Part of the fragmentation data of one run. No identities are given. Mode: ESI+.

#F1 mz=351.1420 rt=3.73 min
95.049,"17"|105.070,"17"|109.065,"17"|119.086,"16"|145.101,"18"|157.101,"24"|159.080,"17"|159.117,"16"
171.117,"24"|173.096,"19"|185.096,"20"|187.112,"17"|189.091,"18"|199.112,"25"|203.106,"21"|213.091,"22"
213.127,"17"|217.122,"23"|227.107,"29"|231.101,"21"|241.122,"18"|245.117,"23"|255.101,"17"|259.133,"26"
269.118,"16"|273.113,"29"|287.129,"34"|287.164,"17"|291.125,"18"|305.139,"28"|315.123,"24"|315.159,"25"
319.125,"23"|333.134,"42"|333.171,"24"|351.144,"100"

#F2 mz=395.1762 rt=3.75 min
109.065,"23"|157.101,"32"|161.096,"23"|171.117,"26"|173.096,"30"|185.096,"24"|189.091,"23"|201.091,"28"
211.112,"30"|215.107,"28"|225.128,"27"|227.107,"27"|229.085,"26"|229.122,"30"|239.108,"23"|243.101,"26"
243.138,"29"|253.124,"23"|257.118,"37"|271.097,"25"|271.133,"44"|285.113,"26"|285.149,"33"|299.128,"40"
303.125,"30"|313.144,"35"|317.103,"26"|317.139,"37"|331.154,"47"|345.137,"26"|349.167,"26"|359.150,"39"
363.153,"33"|377.123,"24"|377.163,"47"|395.171,"100"

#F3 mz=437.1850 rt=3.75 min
93.070,"58"|95.049,"76"|99.044,"60"|109.065,"80"|119.086,"56"|121.065,"59"|123.080,"61"|147.081,"59"
151.075,"71"|157.101,"61"|159.080,"66"|173.096,"70"|189.091,"58"|199.112,"60"|201.092,"57"|211.112,"53"
213.091,"59"|223.113,"60"|227.107,"65"|253.124,"57"|255.139,"54"|257.119,"60"|271.134,"54"|285.113,"63"
295.133,"69"|299.128,"75"|313.107,"69"|313.144,"78"|341.139,"71"|355.154,"73"|359.151,"61"|373.169,"75"
387.148,"62"|401.158,"60"|405.162,"76"|419.178,"100"

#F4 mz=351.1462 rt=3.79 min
109.065,"16"|119.085,"17"|131.085,"15"|145.101,"20"|147.080,"16"|157.101,"23"|159.080,"18"|159.117,"17"
171.117,"21"|173.096,"20"|175.075,"15"|185.096,"24"|185.132,"15"|187.112,"18"|199.112,"25"|203.107,"17"
213.091,"21"|213.127,"16"|217.122,"20"|227.107,"23"|231.101,"19"|231.138,"16"|241.123,"20"|245.117,"24"
259.133,"22"|273.113,"28"|287.129,"32"|287.164,"16"|291.124,"20"|305.139,"28"|315.123,"22"|315.159,"19"
319.123,"16"|333.135,"34"|333.172,"17"|351.144,"100"

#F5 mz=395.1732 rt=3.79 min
109.065,"26"|119.085,"26"|157.101,"23"|159.081,"24"|164.071,"43"|173.096,"25"|183.116,"23"|185.096,"26"
187.112,"25"|196.097,"29"|201.091,"24"|211.112,"25"|215.107,"32"|229.086,"27"|229.121,"32"|239.108,"24"
243.101,"24"|243.138,"27"|253.123,"32"|257.117,"26"|271.133,"46"|285.113,"24"|285.149,"29"|289.112,"22"
289.144,"22"|299.128,"36"|313.144,"34"|317.140,"33"|331.121,"23"|331.155,"38"|345.136,"23"|349.166,"22"
359.149,"48"|363.152,"37"|377.161,"55"|395.171,"100"

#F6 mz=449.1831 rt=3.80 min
81.070,"47"|91.054,"47"|93.070,"64"|95.049,"73"|95.086,"51"|105.070,"56"|107.086,"55"|109.065,"79"
121.065,"63"|123.080,"61"|131.085,"58"|133.101,"55"|135.080,"73"|137.060,"47"|145.101,"60"|147.080,"63"
149.096,"50"|157.101,"60"|159.080,"57"|161.096,"59"|163.076,"52"|165.091,"47"|173.095,"59"|189.091,"52"
213.092,"52"|217.086,"47"|227.107,"48"|237.128,"49"|297.113,"48"|307.133,"54"|325.144,"55"|371.150,"72"
385.166,"52"|413.158,"52"|417.163,"55"|431.171,"100"

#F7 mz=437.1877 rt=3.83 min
83.049,"31"|95.049,"26"|105.070,"24"|107.086,"30"|109.065,"33"|111.044,"25"|119.085,"30"|123.080,"27"
135.081,"28"|145.101,"24"|173.096,"25"|189.091,"24"|201.090,"25"|211.113,"24"|215.106,"24"|225.128,"24"
227.108,"24"|229.122,"24"|239.107,"34"|253.123,"32"|271.133,"24"|281.118,"24"|285.113,"32"|295.133,"31"
299.129,"28"|313.144,"28"|323.128,"25"|327.159,"28"|341.139,"35"|355.155,"31"|359.148,"29"|373.172,"27"
401.160,"39"|405.162,"32"|419.172,"46"|437.186,"100"

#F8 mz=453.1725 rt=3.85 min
93.070,"16"|95.049,"22"|105.070,"17"|107.086,"18"|109.065,"20"|111.044,"17"|119.085,"15"|123.081,"19"
135.080,"17"|147.081,"15"|153.054,"15"|159.081,"19"|173.096,"19"|175.075,"17"|189.091,"16"|201.092,"17"
211.112,"15"|213.092,"15"|227.107,"19"|231.101,"16"|269.118,"23"|283.133,"23"|297.112,"20"|297.149,"14"
311.128,"19"|315.123,"16"|325.144,"16"|329.139,"19"|357.134,"31"|371.148,"16"|375.143,"25"|389.161,"15"
417.148,"17"|421.154,"20"|435.164,"25"|453.177,"100"

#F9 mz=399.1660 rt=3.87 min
109.065,"35"|119.086,"27"|121.065,"25"|133.101,"24"|135.081,"26"|147.081,"24"|151.075,"23"|157.101,"26"
159.081,"33"|161.096,"27"|173.096,"35"|175.076,"26"|177.091,"23"|189.091,"25"|201.091,"28"|203.106,"23"
205.086,"25"|215.107,"44"|217.122,"23"|219.101,"24"|229.122,"31"|243.102,"34"|257.118,"39"|261.112,"30"
271.097,"27"|275.128,"43"|285.112,"25"|289.108,"32"|303.123,"57"|317.138,"26"|321.135,"30"|331.118,"24"
335.149,"27"|349.130,"27"|363.144,"27"|399.161,"100"

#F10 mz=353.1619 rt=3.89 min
105.070,"26"|109.065,"32"|119.086,"30"|133.101,"26"|135.080,"26"|145.101,"32"|157.101,"26"|159.081,"29"
159.117,"30"|161.096,"30"|171.117,"29"|173.096,"34"|187.076,"26"|187.112,"40"|201.091,"33"|201.127,"26"
215.107,"46"|229.087,"32"|229.122,"51"|233.117,"29"|243.101,"26"|243.138,"33"|247.096,"29"|247.133,"31"
257.117,"47"|261.111,"29"|261.149,"28"|271.133,"35"|275.129,"53"|289.144,"53"|293.140,"26"|303.124,"27"
307.155,"36"|317.139,"44"|335.150,"54"|353.159,"100"

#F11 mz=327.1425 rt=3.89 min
93.070,"35"|95.049,"36"|105.070,"40"|107.086,"41"|109.065,"46"|119.086,"61"|131.086,"39"|133.101,"46"
145.101,"43"|147.081,"46"|149.096,"36"|157.101,"40"|159.081,"36"|159.117,"37"|161.096,"69"|175.075,"58"
175.112,"55"|185.096,"37"|189.091,"84"|193.086,"36"|203.107,"94"|207.101,"53"|217.087,"58"|217.122,"46"
221.117,"51"|231.102,"99"|235.096,"50"|245.118,"42"|249.112,"100"|263.128,"66"|267.121,"42"|277.106,"78"
281.138,"35"|291.121,"50"|295.117,"46"|309.133,"63"

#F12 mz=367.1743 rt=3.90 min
81.070,"10"|93.070,"10"|95.086,"8"|107.086,"11"|109.065,"7"|123.117,"8"|133.101,"8"|135.080,"8"
145.101,"10"|157.101,"9"|171.117,"9"|173.096,"9"|173.133,"13"|187.112,"8"|201.091,"10"|203.107,"9"
215.107,"10"|229.086,"8"|229.122,"12"|243.101,"12"|243.138,"9"|261.112,"9"|271.097,"8"|271.133,"11"
275.129,"9"|285.149,"8"|289.108,"9"|289.144,"9"|303.124,"10"|303.159,"10"|321.133,"10"|331.154,"10"
331.194,"12"|349.127,"11"|349.165,"14"|367.172,"100"

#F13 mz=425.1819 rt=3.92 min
83.049,"27"|95.049,"27"|105.070,"28"|107.086,"26"|109.065,"35"|123.081,"25"|135.081,"29"|145.101,"26"
157.101,"28"|173.096,"33"|199.112,"27"|201.091,"27"|213.128,"26"|215.106,"29"|227.107,"28"|229.123,"28"
231.102,"25"|241.123,"30"|255.138,"26"|269.117,"37"|273.113,"29"|283.133,"37"|287.128,"38"|301.108,"26"
301.144,"30"|311.128,"26"|315.124,"25"|329.139,"47"|343.154,"31"|347.113,"26"|347.149,"35"|375.146,"27"
389.160,"29"|407.174,"36"|407.222,"42"|425.187,"100"

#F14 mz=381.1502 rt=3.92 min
95.049,"16"|109.065,"16"|119.085,"17"|143.086,"17"|157.101,"19"|159.081,"17"|171.117,"21"|173.096,"20"
185.096,"17"|187.112,"17"|199.112,"16"|201.091,"22"|211.112,"19"|215.107,"27"|229.123,"27"|243.101,"23"
243.138,"24"|257.117,"31"|261.112,"16"|271.097,"19"|271.133,"26"|275.128,"17"|285.112,"31"|285.148,"21"
289.144,"21"|299.128,"21"|299.164,"18"|303.123,"29"|317.139,"35"|331.118,"17"|335.149,"19"|345.133,"24"
345.171,"21"|349.133,"20"|363.141,"38"|381.153,"100"

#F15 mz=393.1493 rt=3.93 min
109.065,"13"|119.086,"12"|147.080,"12"|157.101,"16"|171.117,"12"|173.096,"13"|183.117,"12"|185.096,"14"
187.112,"12"|199.112,"14"|213.092,"14"|213.128,"12"|223.113,"12"|227.107,"18"|241.123,"18"|255.102,"12"
255.138,"16"|269.118,"17"|269.151,"12"|273.112,"12"|283.133,"15"|287.129,"14"|297.112,"14"|297.149,"12"
301.144,"19"|311.128,"12"|315.123,"22"|329.139,"23"|329.176,"12"|347.150,"19"|357.131,"16"|357.172,"14"
361.131,"17"|375.145,"32"|375.184,"16"|393.153,"100"

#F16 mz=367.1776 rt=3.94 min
95.049,"31"|107.086,"31"|109.065,"31"|154.086,"71"|157.101,"30"|159.081,"32"|159.117,"32"|161.096,"32"
171.117,"32"|173.096,"43"|187.112,"39"|199.112,"32"|201.091,"41"|201.127,"30"|203.107,"32"|215.107,"46"
229.087,"32"|229.122,"52"|243.102,"48"|243.138,"44"|257.117,"45"|261.112,"37"|271.133,"50"|275.128,"43"
275.164,"32"|285.149,"34"|289.107,"54"|289.144,"43"|303.123,"42"|303.159,"50"|321.134,"35"|331.117,"30"
331.154,"56"|349.127,"52"|349.166,"60"|367.174,"100"

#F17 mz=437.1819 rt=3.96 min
93.070,"76"|95.049,"62"|105.070,"57"|107.086,"56"|109.065,"72"|119.086,"53"|121.065,"62"|123.081,"54"
147.081,"65"|161.096,"62"|175.075,"59"|185.097,"55"|187.112,"53"|199.112,"54"|201.091,"61"|211.112,"67"
215.106,"60"|227.107,"62"|239.108,"55"|241.123,"61"|253.124,"63"|267.103,"54"|267.139,"66"|285.112,"54"
285.149,"61"|295.134,"63"|299.128,"65"|313.144,"87"|327.160,"64"|341.139,"100"|359.150,"79"|373.167,"75"
387.144,"56"|391.178,"56"|401.155,"60"|419.171,"77"

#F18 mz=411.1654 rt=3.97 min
81.070,"24"|95.049,"28"|107.086,"28"|109.065,"24"|119.086,"29"|135.081,"27"|147.080,"23"|157.101,"26"
161.096,"24"|171.117,"26"|173.096,"25"|185.096,"25"|187.111,"25"|189.091,"26"|203.106,"25"|213.092,"25"
227.107,"32"|229.123,"26"|231.102,"29"|241.123,"30"|243.138,"28"|245.117,"27"|255.102,"26"|259.133,"25"
269.118,"28"|273.112,"34"|287.128,"43"|301.108,"25"|301.144,"30"|315.123,"34"|329.139,"24"|333.134,"42"
347.150,"28"|361.128,"29"|393.151,"43"|411.162,"100"

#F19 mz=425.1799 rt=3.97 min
95.049,"85"|107.086,"63"|109.065,"68"|131.086,"65"|133.101,"68"|135.080,"75"|145.101,"60"|157.101,"68"
159.081,"65"|171.117,"68"|173.096,"71"|177.091,"69"|201.092,"63"|203.106,"69"|213.092,"73"|227.107,"73"
241.122,"70"|245.116,"61"|255.138,"70"|259.096,"69"|269.117,"76"|273.112,"69"|283.133,"78"|287.128,"87"
301.107,"65"|301.144,"95"|311.128,"64"|315.123,"75"|329.139,"100"|343.155,"71"|347.150,"92"|361.168,"78"
375.144,"75"|389.162,"69"|393.160,"60"|407.174,"90"

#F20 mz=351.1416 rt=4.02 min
95.049,"17"|107.085,"17"|109.065,"19"|119.086,"18"|133.101,"16"|145.101,"19"|157.101,"21"|159.117,"18"
161.096,"18"|171.117,"20"|185.096,"21"|189.091,"18"|199.112,"25"|203.107,"22"|213.091,"23"|213.127,"19"
217.122,"22"|227.107,"26"|229.123,"16"|231.101,"23"|231.138,"18"|241.122,"21"|245.116,"25"|255.101,"16"
259.133,"22"|273.113,"29"|273.149,"20"|287.128,"30"|287.164,"24"|291.123,"21"|305.139,"27"|315.123,"18"
315.159,"28"|333.133,"42"|333.170,"31"|351.142,"100"

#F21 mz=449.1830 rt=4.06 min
83.049,"15"|93.070,"16"|95.049,"17"|97.065,"13"|105.070,"16"|109.065,"21"|119.086,"17"|121.065,"12"
123.080,"16"|131.085,"13"|133.101,"14"|135.081,"20"|137.060,"12"|145.101,"13"|147.081,"13"|149.096,"14"
161.096,"14"|173.096,"15"|175.076,"14"|177.091,"13"|189.090,"13"|199.112,"13"|215.107,"14"|241.123,"14"
265.122,"14"|279.137,"13"|311.129,"17"|325.144,"14"|343.156,"16"|353.138,"17"|371.149,"17"|385.164,"13"
403.175,"15"|413.160,"14"|431.172,"29"|449.189,"100"

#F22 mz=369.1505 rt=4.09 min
119.086,"36"|131.086,"29"|135.081,"30"|145.101,"28"|157.101,"34"|159.117,"29"|161.096,"32"|171.117,"29"
173.096,"37"|175.076,"29"|175.112,"29"|185.096,"39"|187.112,"29"|189.091,"38"|199.112,"35"|203.106,"46"
213.092,"37"|213.127,"27"|217.086,"33"|217.122,"39"|227.107,"39"|231.102,"52"|245.117,"61"|259.097,"38"
259.133,"38"|263.128,"31"|273.112,"62"|273.148,"30"|277.107,"28"|287.128,"28"|291.123,"53"|305.139,"47"
319.118,"43"|337.130,"28"|351.141,"46"|369.153,"100"

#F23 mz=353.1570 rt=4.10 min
105.070,"24"|119.085,"24"|133.101,"23"|145.101,"26"|147.081,"23"|157.101,"25"|159.081,"28"|159.117,"29"
161.096,"23"|171.117,"24"|173.096,"32"|177.091,"23"|187.112,"33"|201.091,"29"|201.128,"25"|203.107,"24"
205.122,"25"|215.107,"43"|229.123,"56"|233.117,"29"|243.102,"28"|243.138,"31"|247.096,"23"|247.133,"31"
257.117,"46"|261.113,"29"|261.149,"25"|271.133,"29"|275.128,"48"|289.143,"53"|293.139,"23"|303.123,"31"
307.155,"35"|317.139,"39"|335.149,"50"|353.159,"100"

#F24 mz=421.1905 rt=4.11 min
93.070,"22"|95.049,"26"|105.070,"19"|107.086,"23"|109.065,"30"|119.086,"23"|123.080,"20"|143.086,"21"
145.101,"21"|147.081,"21"|157.101,"20"|159.117,"19"|161.096,"19"|171.117,"21"|197.096,"21"|199.112,"20"
201.092,"19"|211.112,"24"|213.127,"20"|215.107,"21"|237.129,"20"|241.123,"24"|255.102,"19"|255.139,"21"
283.133,"24"|297.149,"26"|311.128,"21"|311.165,"19"|325.144,"23"|329.138,"21"|343.155,"24"|357.172,"22"
375.185,"21"|403.137,"20"|403.179,"41"|421.189,"100"

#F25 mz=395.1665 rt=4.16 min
93.070,"18"|105.070,"22"|107.085,"17"|109.065,"23"|119.086,"21"|145.101,"17"|157.101,"24"|171.117,"21"
173.096,"18"|187.112,"24"|189.091,"21"|199.112,"17"|201.091,"18"|211.112,"22"|215.108,"21"|225.128,"17"
229.122,"28"|239.108,"19"|243.138,"23"|253.124,"21"|257.117,"30"|271.133,"35"|285.112,"18"|285.148,"24"
289.144,"22"|299.128,"35"|303.123,"21"|317.139,"35"|331.154,"32"|335.149,"18"|345.134,"21"|349.165,"20"
359.149,"24"|363.147,"18"|377.160,"35"|395.170,"100"

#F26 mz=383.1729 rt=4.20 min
95.049,"41"|105.070,"44"|109.065,"43"|119.086,"39"|121.065,"41"|147.080,"39"|157.101,"39"|159.081,"38"
161.096,"46"|171.117,"48"|173.096,"44"|175.112,"37"|187.112,"43"|199.112,"57"|203.106,"51"|217.086,"40"
217.122,"51"|227.108,"45"|231.102,"50"|231.138,"37"|241.122,"56"|245.117,"65"|259.133,"66"|269.118,"39"
273.112,"55"|273.149,"37"|287.128,"87"|301.144,"49"|305.139,"80"|315.122,"46"|319.155,"64"|333.134,"55"
347.149,"54"|351.144,"41"|365.160,"69"|383.169,"100"

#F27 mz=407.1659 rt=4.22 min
95.086,"12"|105.070,"14"|107.086,"14"|109.065,"14"|119.086,"15"|145.101,"14"|157.101,"13"|171.116,"14"
195.117,"12"|199.111,"14"|215.107,"15"|227.107,"14"|241.123,"20"|255.138,"13"|269.118,"17"|269.152,"12"
283.133,"19"|287.128,"13"|297.112,"13"|297.149,"15"|301.143,"15"|311.128,"18"|315.123,"12"|315.160,"13"
325.144,"12"|329.139,"21"|343.154,"22"|347.150,"14"|357.134,"13"|361.166,"17"|371.147,"15"|371.191,"12"
375.145,"16"|389.156,"30"|389.199,"15"|407.169,"100"

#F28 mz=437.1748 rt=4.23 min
83.049,"54"|93.070,"57"|95.049,"79"|107.086,"61"|109.065,"69"|119.086,"54"|121.065,"52"|123.081,"66"
135.081,"65"|147.081,"53"|159.081,"64"|161.096,"60"|173.096,"57"|187.111,"56"|191.107,"56"|211.112,"62"
213.091,"53"|227.107,"52"|229.122,"60"|253.124,"61"|267.139,"74"|271.133,"51"|281.122,"50"|281.152,"50"
285.145,"51"|295.133,"65"|299.129,"63"|313.144,"73"|327.159,"59"|331.154,"55"|341.138,"64"|359.149,"100"
373.166,"75"|387.142,"55"|405.158,"62"|419.166,"85"

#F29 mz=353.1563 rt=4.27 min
95.049,"23"|107.086,"28"|109.065,"27"|119.085,"30"|133.101,"27"|145.101,"29"|157.101,"28"|159.080,"28"
159.117,"34"|161.096,"27"|173.096,"41"|177.091,"26"|187.112,"41"|189.091,"26"|201.091,"30"|201.127,"33"
205.122,"24"|215.107,"47"|229.122,"52"|233.117,"29"|243.102,"27"|243.138,"29"|247.133,"34"|257.117,"45"
261.113,"30"|261.149,"25"|271.133,"27"|275.128,"56"|289.143,"40"|293.139,"30"|303.123,"32"|307.154,"44"
317.139,"32"|321.134,"32"|335.149,"56"|353.158,"100"

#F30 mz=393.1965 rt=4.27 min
95.049,"30"|107.086,"31"|119.086,"31"|145.101,"32"|157.101,"37"|171.116,"29"|173.096,"31"|185.096,"35"
187.112,"29"|189.091,"29"|195.117,"29"|199.111,"30"|211.112,"29"|227.107,"41"|241.122,"48"|255.101,"29"
255.138,"43"|259.133,"29"|269.118,"40"|269.154,"46"|283.134,"39"|283.170,"29"|287.129,"35"|297.112,"34"
297.149,"34"|301.145,"34"|315.123,"47"|315.160,"43"|329.138,"34"|329.176,"37"|347.149,"38"|357.171,"34"
361.125,"31"|375.144,"60"|375.181,"50"|393.193,"100"

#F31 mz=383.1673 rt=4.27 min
95.049,"37"|107.086,"41"|109.065,"41"|119.085,"44"|145.101,"43"|147.080,"40"|157.101,"46"|159.080,"38"
161.096,"44"|171.117,"48"|173.096,"40"|185.096,"43"|187.112,"36"|189.091,"45"|199.112,"49"|203.107,"45"
213.128,"36"|215.108,"36"|217.122,"48"|219.101,"35"|227.107,"51"|231.102,"39"|231.138,"37"|241.123,"46"
245.117,"57"|259.133,"65"|273.112,"54"|277.144,"39"|287.128,"77"|301.144,"38"|305.139,"73"|319.154,"51"
333.134,"54"|347.149,"49"|365.160,"42"|383.169,"100"

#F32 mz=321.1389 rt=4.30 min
105.070,"33"|109.065,"31"|119.086,"40"|131.085,"31"|133.101,"35"|135.080,"30"|143.085,"31"|145.101,"46"
157.101,"44"|159.080,"37"|159.117,"41"|161.096,"31"|169.101,"34"|171.117,"41"|173.096,"48"|173.132,"32"
175.112,"34"|187.112,"48"|197.096,"31"|199.112,"30"|201.091,"48"|201.127,"42"|215.107,"56"|215.143,"34"
229.123,"49"|243.101,"44"|243.138,"52"|257.118,"38"|257.154,"79"|261.111,"39"|261.149,"36"|275.128,"43"
275.164,"66"|285.149,"46"|303.123,"51"|303.159,"100"

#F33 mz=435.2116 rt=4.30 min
81.070,"30"|93.070,"35"|95.049,"37"|97.065,"29"|105.070,"37"|109.065,"38"|119.086,"32"|121.065,"28"
123.080,"27"|133.101,"28"|135.080,"28"|145.101,"28"|147.081,"29"|157.102,"30"|173.096,"37"|183.117,"27"
185.096,"27"|199.112,"28"|201.091,"28"|215.107,"27"|227.107,"30"|237.128,"30"|241.123,"30"|297.148,"28"
311.128,"38"|311.164,"34"|339.159,"28"|343.154,"28"|357.170,"36"|371.187,"30"|389.156,"28"|399.182,"28"
403.134,"29"|417.152,"29"|417.199,"35"|435.209,"100"

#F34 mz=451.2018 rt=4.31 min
81.070,"71"|83.049,"73"|93.070,"79"|95.049,"98"|105.070,"74"|107.086,"73"|109.065,"84"|119.085,"98"
123.080,"65"|131.086,"75"|133.065,"64"|135.081,"82"|143.086,"66"|147.080,"71"|149.096,"63"|157.101,"63"
159.080,"63"|161.096,"75"|163.075,"80"|173.096,"75"|175.076,"63"|177.091,"69"|185.096,"73"|215.107,"68"
229.122,"66"|253.124,"63"|267.138,"76"|281.117,"63"|295.133,"69"|309.148,"64"|313.144,"80"|341.176,"65"
355.154,"88"|373.166,"75"|415.304,"79"|433.186,"100"

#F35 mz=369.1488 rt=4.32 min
107.086,"21"|119.085,"25"|135.080,"22"|145.101,"26"|157.101,"22"|159.081,"23"|159.117,"22"|161.096,"24"
173.096,"26"|185.096,"27"|187.112,"27"|189.091,"28"|199.111,"23"|203.107,"36"|213.092,"30"|213.127,"22"
215.107,"22"|217.087,"23"|217.122,"26"|231.102,"36"|245.117,"43"|259.096,"33"|259.132,"31"|273.111,"37"
273.148,"34"|277.107,"25"|291.122,"41"|301.142,"26"|309.132,"22"|319.117,"27"|319.153,"23"|333.169,"24"
337.125,"25"|351.142,"22"|351.180,"52"|369.151,"100"

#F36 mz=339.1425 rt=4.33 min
109.065,"20"|119.086,"22"|123.080,"22"|133.101,"21"|145.101,"24"|159.081,"26"|159.117,"23"|161.096,"20"
173.096,"36"|177.091,"19"|187.112,"28"|191.107,"22"|201.091,"36"|201.127,"20"|205.122,"22"|215.107,"38"
219.101,"31"|229.086,"22"|229.122,"24"|233.117,"38"|243.101,"29"|243.138,"21"|247.096,"21"|247.133,"27"
261.112,"38"|261.149,"24"|275.128,"25"|275.164,"20"|279.123,"25"|289.107,"23"|293.138,"25"|303.159,"27"
307.118,"19"|321.133,"38"|321.170,"37"|339.141,"100"

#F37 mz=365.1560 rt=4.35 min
93.070,"47"|95.049,"46"|109.065,"48"|119.086,"56"|133.101,"48"|145.101,"56"|157.101,"64"|159.080,"52"
159.117,"50"|161.096,"48"|171.117,"48"|173.096,"56"|187.111,"65"|199.112,"48"|201.091,"55"|201.127,"65"
215.107,"66"|229.087,"49"|229.122,"88"|243.102,"62"|243.138,"82"|247.133,"46"|257.117,"53"|257.154,"50"
261.148,"49"|271.133,"86"|275.128,"62"|285.148,"58"|289.107,"48"|289.144,"89"|303.159,"86"|317.139,"55"
321.170,"49"|331.154,"77"|335.113,"50"|349.165,"100"

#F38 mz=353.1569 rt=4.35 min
95.049,"23"|105.070,"22"|107.085,"23"|109.065,"20"|119.085,"25"|145.101,"25"|147.080,"21"|157.101,"23"
159.080,"20"|159.117,"27"|161.096,"21"|171.117,"21"|173.096,"30"|175.112,"24"|187.112,"34"|191.107,"23"
201.091,"29"|201.128,"21"|215.107,"42"|219.101,"21"|229.122,"39"|233.117,"26"|243.100,"21"|243.138,"24"
247.133,"30"|257.117,"39"|261.111,"23"|275.128,"50"|289.144,"34"|293.139,"27"|303.123,"26"|307.154,"34"
317.138,"26"|317.175,"21"|335.149,"44"|353.158,"100"

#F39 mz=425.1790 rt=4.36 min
83.049,"29"|93.070,"30"|95.049,"37"|105.070,"28"|107.086,"37"|109.065,"32"|119.085,"31"|121.065,"30"
133.101,"35"|135.080,"40"|143.086,"36"|145.101,"35"|157.101,"36"|163.076,"30"|171.116,"31"|173.096,"31"
177.091,"28"|199.112,"33"|213.092,"30"|227.107,"36"|229.123,"29"|241.123,"38"|245.117,"31"|255.139,"28"
269.117,"38"|283.132,"33"|287.128,"49"|301.144,"46"|315.123,"42"|329.138,"46"|347.149,"42"|375.141,"29"
389.157,"36"|393.154,"32"|407.167,"33"|425.185,"100"

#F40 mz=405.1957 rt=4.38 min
93.070,"18"|95.049,"24"|105.070,"20"|107.086,"24"|109.065,"19"|119.086,"20"|121.065,"17"|133.101,"18"
145.102,"17"|157.101,"19"|159.117,"18"|161.096,"16"|173.096,"23"|183.117,"18"|185.096,"19"|197.132,"17"
211.113,"18"|225.128,"18"|239.144,"17"|253.124,"17"|267.139,"21"|281.118,"19"|281.154,"22"|285.149,"18"
295.170,"18"|299.128,"17"|309.148,"18"|313.144,"16"|327.123,"19"|327.160,"25"|341.176,"28"|359.147,"17"
369.171,"20"|387.138,"24"|387.181,"38"|405.192,"100"

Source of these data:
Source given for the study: environmental samples
Mass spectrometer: Q Exactive
Method: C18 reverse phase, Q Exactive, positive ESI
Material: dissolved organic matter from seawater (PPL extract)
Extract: solid phase extraction (PPL), methanol
Dataset: Lab ETNP 2017 and 2018
Accession: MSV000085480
